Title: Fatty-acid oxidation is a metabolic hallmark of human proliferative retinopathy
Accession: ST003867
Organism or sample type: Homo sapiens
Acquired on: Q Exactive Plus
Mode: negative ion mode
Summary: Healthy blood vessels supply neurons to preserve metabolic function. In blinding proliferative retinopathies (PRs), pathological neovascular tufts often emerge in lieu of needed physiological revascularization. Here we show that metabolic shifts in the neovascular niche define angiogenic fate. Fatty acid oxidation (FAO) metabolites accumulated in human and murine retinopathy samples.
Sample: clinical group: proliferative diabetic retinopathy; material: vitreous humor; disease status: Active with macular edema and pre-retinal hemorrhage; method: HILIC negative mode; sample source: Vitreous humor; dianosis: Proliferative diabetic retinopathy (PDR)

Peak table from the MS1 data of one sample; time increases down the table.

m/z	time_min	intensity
267.124	1.02	1.4e5
205.054	1.03	2.5e5
157.033	1.03	2.2e5
195.103	1.03	1.7e5
137.061	1.03	2.0e5
127.051	1.03	1.4e5
497.335	1.03	1.2e5
113.061	1.04	5.9e5
71.014	1.04	1.6e5
343.177	1.04	1.5e5
255.124	1.04	1.5e5
271.085	1.04	7.5e5
142.020	1.04	5.8e5
241.108	1.04	3.2e5
97.066	1.04	3.2e5
317.161	1.04	3.1e5
239.092	1.04	2.4e5
139.077	1.04	2.1e5
220.065	1.04	2.0e5
313.129	1.04	1.8e5
209.074	1.04	1.7e5
243.124	1.04	1.6e5
414.255	1.04	1.4e5
90.986	1.05	1.5e6
253.021	1.05	1.1e6
527.345	1.05	7.1e5
514.324	1.05	5.6e5
487.306	1.05	5.1e5
127.001	1.05	4.7e5
511.350	1.05	3.7e5
351.094	1.05	3.2e5
407.281	1.05	2.8e5
365.110	1.05	2.5e5
299.150	1.05	2.4e5
387.203	1.05	2.2e5
253.108	1.05	2.0e5
383.120	1.05	2.0e5
267.091	1.05	1.9e5
257.139	1.05	1.9e5
390.255	1.05	1.6e5
286.105	1.05	1.5e5
338.245	1.05	1.3e5
397.136	1.05	1.2e5
299.117	1.05	5.0e5
416.270	1.05	3.1e5
192.070	1.05	2.3e5
178.087	1.05	1.7e5
221.155	1.05	1.6e5
375.203	1.05	1.5e5
389.182	1.05	1.4e5
371.172	1.05	1.3e5
269.103	1.05	1.3e5
71.014	1.05	1.2e5
185.082	1.05	4.8e5
246.995	1.05	2.0e5
201.026	1.05	1.9e5
211.098	1.05	1.5e5
212.058	1.05	1.5e5
151.077	1.05	1.4e5
401.219	1.05	1.2e5
433.297	1.06	3.9e5
115.040	1.06	2.5e5
291.102	1.06	1.5e5
143.071	1.06	1.5e5
327.182	1.06	1.5e5
525.344	1.06	1.4e5
301.166	1.06	1.3e5
271.119	1.06	5.6e5
285.135	1.06	2.1e5
253.075	1.06	2.0e5
129.056	1.06	2.0e5
494.302	1.06	1.9e5
359.172	1.06	1.7e5
227.093	1.06	1.5e5
283.119	1.06	1.4e5
132.996	1.06	1.3e5
257.046	1.07	3.7e5
194.053	1.07	2.9e5
345.156	1.07	2.5e5
111.045	1.07	2.3e5
202.054	1.07	1.9e5
508.317	1.07	1.5e5
227.202	1.07	1.4e5
157.051	1.07	1.4e5
453.336	1.07	1.3e5
334.144	1.07	1.3e5
247.041	1.07	6.4e5
174.059	1.07	2.0e5
301.130	1.07	1.7e5
167.072	1.07	1.7e5
97.029	1.07	1.5e5
229.108	1.07	1.3e5
113.022	1.08	8.2e5
211.065	1.08	2.7e5
175.036	1.08	2.5e5
105.019	1.08	2.0e5
71.014	1.08	1.9e5
227.168	1.08	1.6e5
262.231	1.08	1.6e5
391.237	1.08	1.2e5
87.009	1.08	4.9e5
130.944	1.08	4.7e5
175.035	1.08	2.8e5
259.155	1.08	2.2e5
331.140	1.08	2.0e5
327.145	1.08	1.6e5
153.092	1.08	1.3e5
243.087	1.08	1.3e5
317.124	1.08	1.3e5
100.934	1.09	8.8e5
329.161	1.09	4.3e5
261.138	1.09	3.2e5
315.145	1.09	2.6e5
273.134	1.09	2.4e5
223.020	1.09	1.9e5
333.156	1.09	1.8e5
130.087	1.09	1.7e5
459.313	1.09	1.7e5
143.021	1.09	1.7e5
331.177	1.09	1.6e5
333.192	1.09	1.3e5
155.072	1.09	5.8e5
201.077	1.09	5.3e5
194.057	1.09	4.0e5
127.040	1.09	3.0e5
293.176	1.09	1.8e5
195.051	1.09	2.3e5
116.072	1.09	2.3e5
87.045	1.09	1.3e5
257.103	1.10	3.6e5
403.198	1.10	1.4e5
271.166	1.10	7.5e5
473.218	1.10	7.4e5
287.114	1.10	3.5e5
362.186	1.10	2.7e5
169.018	1.10	2.7e5
452.217	1.10	2.1e5
215.093	1.10	2.0e5
229.058	1.10	2.0e5
421.204	1.10	2.0e5
343.140	1.10	1.6e5
511.329	1.10	1.4e5
259.119	1.10	1.4e5
136.991	1.10	1.2e5
90.986	1.11	1.3e6
175.051	1.11	2.6e5
159.066	1.11	1.6e5
347.172	1.11	1.3e5
357.156	1.11	1.2e5
181.010	1.11	1.7e5
361.182	1.12	1.1e6
100.934	1.12	9.4e5
275.150	1.12	4.4e5
129.061	1.12	1.4e6
391.195	1.12	1.3e5
99.006	1.13	4.1e5
211.084	1.13	2.0e5
255.017	1.13	1.3e5
232.979	1.13	3.4e5
267.114	1.13	2.2e5
129.019	1.13	1.9e5
225.172	1.13	1.4e5
451.214	1.14	7.7e5
83.014	1.14	2.0e5
231.088	1.14	1.5e5
211.088	1.15	1.4e5
155.002	1.16	4.7e5
217.108	1.16	4.3e5
451.180	1.16	4.2e5
112.052	1.17	7.1e5
233.103	1.17	1.7e5
121.030	1.17	1.2e5
141.001	1.17	1.5e5
123.045	1.17	1.5e5
292.892	1.17	1.3e5
450.176	1.17	1.6e6
173.958	1.17	1.0e6
454.189	1.17	1.8e5
73.029	1.18	1.9e5
289.129	1.18	1.6e5
151.051	1.18	6.3e5
129.019	1.18	5.5e5
71.014	1.18	1.8e5
233.924	1.18	1.6e5
115.004	1.19	1.7e5
208.935	1.20	2.4e5
100.934	1.20	9.6e5
130.064	1.20	4.5e5
83.014	1.20	3.8e5
175.061	1.20	2.1e5
204.971	1.20	1.3e5
146.966	1.21	2.5e5
90.986	1.21	1.6e6
256.236	1.21	1.6e5
197.068	1.21	1.6e5
175.051	1.22	2.3e5
175.037	1.22	2.2e5
276.943	1.22	1.3e5
115.004	1.22	2.1e5
130.064	1.23	6.0e5
222.950	1.23	1.2e5
292.946	1.24	1.2e5
112.015	1.24	2.1e5
234.922	1.24	1.3e5
78.967	1.24	1.2e5
247.940	1.24	1.2e5
175.035	1.24	2.2e5
174.955	1.25	7.2e5
110.993	1.25	3.1e5
71.014	1.25	2.2e5
453.157	1.25	4.1e5
100.934	1.27	1.1e6
71.014	1.27	2.9e5
145.014	1.27	1.1e6
249.038	1.27	2.6e5
105.989	1.27	1.3e5
100.934	1.27	1.0e6
171.053	1.27	4.8e5
110.993	1.27	3.8e5
99.009	1.27	3.7e5
209.074	1.27	1.2e5
116.929	1.27	1.2e5
205.036	1.28	7.1e5
141.001	1.28	1.5e5
133.051	1.28	1.2e5
96.977	1.28	1.6e5
100.934	1.29	1.0e6
128.055	1.29	5.7e5
96.020	1.29	2.9e5
115.004	1.29	2.6e5
111.009	1.29	2.7e5
139.026	1.30	1.4e5
125.036	1.31	2.2e5
173.009	1.32	2.0e5
130.058	1.32	1.4e5
175.036	1.33	2.1e5
134.973	1.33	1.2e5
85.029	1.33	2.8e5
91.985	1.33	1.3e5
163.007	1.34	1.4e5
124.012	1.34	1.5e5
246.081	1.34	1.4e5
134.973	1.34	1.3e5
261.057	1.35	2.5e5
78.967	1.35	1.7e5
109.996	1.35	6.2e5
110.993	1.35	3.9e5
75.009	1.35	3.4e5
135.066	1.35	2.0e5
77.970	1.35	1.8e5
212.061	1.35	3.6e5
95.980	1.35	2.8e5
119.017	1.36	8.6e5
143.035	1.36	2.8e5
221.067	1.36	1.2e5
113.055	1.36	5.2e5
110.993	1.36	3.6e5
175.037	1.36	2.1e5
110.000	1.36	1.6e5
132.996	1.36	1.2e5
175.051	1.37	2.0e5
115.921	1.37	1.7e5
308.074	1.37	1.3e5
281.055	1.38	3.0e5
176.976	1.38	1.9e5
119.017	1.38	7.7e5
83.014	1.38	7.1e5
113.024	1.39	5.5e5
101.934	1.39	1.5e5
100.934	1.39	1.0e6
121.051	1.39	5.2e5
247.062	1.39	1.4e5
202.072	1.40	1.7e5
283.051	1.40	1.4e5
157.123	1.40	3.1e5
84.009	1.40	1.8e5
113.049	1.40	1.6e5
245.078	1.41	1.1e6
209.074	1.41	1.6e5
227.067	1.41	1.3e5
145.051	1.41	1.2e5
165.077	1.42	1.1e6
194.940	1.42	1.5e5
221.085	1.42	1.2e5
283.957	1.42	1.2e5
129.031	1.42	2.9e5
190.992	1.42	1.3e5
119.017	1.43	6.8e5
147.030	1.43	1.6e5
71.014	1.44	4.5e5
121.051	1.44	5.7e5
163.007	1.44	2.8e5
141.001	1.46	1.8e5
204.971	1.46	1.2e5
101.024	1.47	1.0e6
165.077	1.47	9.7e5
71.014	1.47	4.7e5
234.158	1.47	1.8e5
168.963	1.47	1.3e6
199.038	1.47	6.6e5
301.006	1.47	3.0e5
233.155	1.48	1.1e6
295.957	1.48	2.9e5
257.078	1.49	3.0e5
175.051	1.49	1.7e5
321.101	1.49	1.6e5
181.018	1.49	1.2e5
212.061	1.49	3.4e5
143.035	1.50	2.2e5
175.052	1.50	1.9e5
129.019	1.50	1.6e5
101.024	1.51	1.2e6
264.160	1.51	9.3e5
165.065	1.51	2.1e5
353.128	1.52	4.1e5
224.032	1.52	2.6e5
201.035	1.52	2.2e5
245.064	1.52	2.2e5
225.025	1.52	1.9e5
265.075	1.52	1.5e5
83.014	1.52	1.5e5
111.020	1.52	3.6e5
141.001	1.52	1.4e5
127.051	1.52	1.3e5
209.067	1.53	9.8e5
241.039	1.53	3.8e5
143.035	1.53	3.3e5
185.043	1.53	2.3e5
224.027	1.53	2.2e5
129.019	1.53	1.4e5
227.202	1.53	1.2e5
164.065	1.54	1.3e6
265.164	1.54	1.7e5
256.059	1.55	2.1e5
90.986	1.55	1.4e6
168.963	1.55	1.3e6
101.024	1.55	1.3e6
71.014	1.55	1.0e6
111.020	1.55	6.0e5
339.112	1.55	4.0e5
222.098	1.55	1.7e5
225.086	1.55	1.3e5
257.070	1.55	1.3e5
315.021	1.55	1.2e5
371.138	1.56	2.7e5
141.001	1.56	1.7e5
100.934	1.57	9.6e5
137.036	1.57	2.5e5
175.052	1.58	1.6e5
143.021	1.58	1.3e5
143.035	1.58	5.7e5
95.980	1.58	1.5e5
111.020	1.59	9.4e5
212.095	1.59	1.3e5
246.995	1.60	1.2e5
71.014	1.60	1.2e6
143.035	1.60	6.2e5
111.020	1.61	1.1e6
129.019	1.61	1.6e5
90.986	1.63	1.5e6
71.014	1.63	1.5e6
87.009	1.65	2.8e5
153.017	1.65	2.5e5
141.001	1.65	1.5e5
90.986	1.66	1.3e6
125.024	1.66	1.5e5
195.051	1.66	1.4e5
143.035	1.66	1.0e6
306.058	1.66	2.4e5
302.045	1.67	2.6e5
125.024	1.67	1.6e5
101.024	1.67	1.7e6
131.035	1.67	5.8e5
281.036	1.67	2.3e5
175.051	1.67	1.6e5
200.057	1.67	1.3e5
279.039	1.68	7.1e5
219.046	1.68	1.3e5
141.001	1.68	1.5e5
244.065	1.69	3.6e5
83.014	1.70	2.0e5
100.934	1.70	8.3e5
148.991	1.70	3.9e5
217.048	1.70	3.7e5
94.981	1.71	1.5e6
149.046	1.72	9.1e5
85.029	1.73	1.3e6
87.009	1.73	8.4e5
72.017	1.74	1.8e5
141.001	1.74	1.6e5
148.991	1.74	3.8e5
86.000	1.75	4.8e5
87.009	1.75	1.2e6
125.024	1.75	6.2e5
130.944	1.76	5.0e5
83.014	1.76	4.3e5
141.001	1.76	1.3e5
182.075	1.76	5.0e5
238.039	1.77	1.8e5
264.072	1.77	1.5e5
